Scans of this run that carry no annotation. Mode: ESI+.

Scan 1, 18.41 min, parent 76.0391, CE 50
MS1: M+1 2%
53.590 39
76.040 100

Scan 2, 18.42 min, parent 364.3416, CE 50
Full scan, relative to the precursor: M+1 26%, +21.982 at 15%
50.562 87
61.577 86
63.544 93
76.626 78
101.026 79
107.035 100
116.229 74
133.867 76
191.705 86
198.416 90
214.335 97

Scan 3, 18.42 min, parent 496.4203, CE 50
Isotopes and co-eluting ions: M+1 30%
72.946 85
138.907 86
156.985 79
216.910 100
271.856 88

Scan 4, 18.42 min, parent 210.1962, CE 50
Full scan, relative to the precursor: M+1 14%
53.033 100
57.313 78
59.327 87
63.270 81
70.415 98
83.020 78
94.400 87

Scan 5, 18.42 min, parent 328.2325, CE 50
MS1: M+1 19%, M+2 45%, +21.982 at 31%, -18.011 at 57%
69.105 84
94.837 98
105.274 93
107.615 99
124.787 98
151.960 85
162.816 100
239.702 88
250.625 98

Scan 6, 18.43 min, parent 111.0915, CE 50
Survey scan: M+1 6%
70.065 19
111.092 100

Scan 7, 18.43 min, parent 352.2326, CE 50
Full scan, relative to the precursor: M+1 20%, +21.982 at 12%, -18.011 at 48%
61.367 94
73.301 85
93.941 91
102.695 86
106.547 88
110.179 100
117.305 99
122.964 90
145.186 87
152.261 92

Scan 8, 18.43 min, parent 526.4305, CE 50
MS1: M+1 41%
94.902 84
172.032 75
225.109 78
250.083 81
290.000 100
329.695 86
436.971 87

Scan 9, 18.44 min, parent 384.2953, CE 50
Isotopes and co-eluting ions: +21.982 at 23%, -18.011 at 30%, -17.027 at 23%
59.049 100
78.045 92
166.600 98
178.288 95

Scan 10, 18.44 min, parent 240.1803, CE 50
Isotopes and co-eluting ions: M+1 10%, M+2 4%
56.997 93
62.912 88
142.044 100
155.891 98
201.791 76

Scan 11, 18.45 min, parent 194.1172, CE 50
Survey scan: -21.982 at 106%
58.065 36
135.044 100
151.141 22
161.025 20
194.118 47

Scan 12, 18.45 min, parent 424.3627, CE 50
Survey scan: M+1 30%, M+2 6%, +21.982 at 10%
50.852 95
89.060 100

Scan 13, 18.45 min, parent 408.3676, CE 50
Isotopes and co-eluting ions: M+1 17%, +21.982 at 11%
54.701 75
65.609 100
100.475 98
117.095 78
295.712 82

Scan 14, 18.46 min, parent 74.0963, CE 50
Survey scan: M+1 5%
46.065 11
74.096 100

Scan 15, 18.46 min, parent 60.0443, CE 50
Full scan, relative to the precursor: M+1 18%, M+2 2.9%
42.034 2
43.018 36
60.044 100

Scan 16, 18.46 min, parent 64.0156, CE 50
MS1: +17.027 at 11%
40.846 88
42.140 84
43.431 86
51.673 100
54.270 91
55.695 85

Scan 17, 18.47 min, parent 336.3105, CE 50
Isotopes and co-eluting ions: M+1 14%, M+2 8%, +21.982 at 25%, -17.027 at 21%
62.929 86
75.059 83
77.890 90
127.136 100
276.121 88
293.923 96

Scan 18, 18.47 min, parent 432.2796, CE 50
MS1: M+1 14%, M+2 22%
57.405 90
314.907 100
336.442 91
419.445 92

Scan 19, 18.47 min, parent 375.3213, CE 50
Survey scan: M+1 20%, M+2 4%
51.233 78
51.312 95
66.805 98
125.696 87
150.307 96
215.331 100
362.377 89

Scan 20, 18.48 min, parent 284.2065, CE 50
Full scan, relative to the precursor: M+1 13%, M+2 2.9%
84.312 100
109.731 98
120.007 88

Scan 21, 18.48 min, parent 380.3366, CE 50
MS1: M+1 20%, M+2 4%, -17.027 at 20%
126.961 100
291.265 80
366.157 91
375.047 89

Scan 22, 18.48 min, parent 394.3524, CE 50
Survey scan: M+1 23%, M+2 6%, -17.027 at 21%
61.677 84
63.990 83
106.168 92
181.584 100

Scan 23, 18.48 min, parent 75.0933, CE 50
46.065 100
47.068 91
65.009 32

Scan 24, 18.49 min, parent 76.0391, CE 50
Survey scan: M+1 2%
63.477 57
67.672 53
76.039 100

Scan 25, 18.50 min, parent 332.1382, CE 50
58.065 42
91.054 100
240.268 23

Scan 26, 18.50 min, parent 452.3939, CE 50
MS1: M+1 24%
53.488 71
75.166 51
84.889 61
89.059 100
125.215 58
210.831 61

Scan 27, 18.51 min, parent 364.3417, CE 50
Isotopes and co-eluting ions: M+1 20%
57.136 88
85.029 100
90.719 98
93.034 91
94.177 89

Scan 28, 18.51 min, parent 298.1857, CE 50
55.480 91
102.162 97
224.561 100
250.144 95

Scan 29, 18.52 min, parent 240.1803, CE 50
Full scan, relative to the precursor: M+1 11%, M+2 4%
66.334 100
71.293 92
71.885 100

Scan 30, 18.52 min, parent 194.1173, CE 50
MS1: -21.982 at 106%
58.065 29
93.131 19
107.049 25
135.044 100
194.117 54

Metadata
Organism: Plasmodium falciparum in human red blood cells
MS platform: Thermo Orbitrap Exploris 240
Material: red blood cells
Health: infected
Treatment: vehicle (DMSO)
Time: 12 h
Strain: PfD7-GFP
Run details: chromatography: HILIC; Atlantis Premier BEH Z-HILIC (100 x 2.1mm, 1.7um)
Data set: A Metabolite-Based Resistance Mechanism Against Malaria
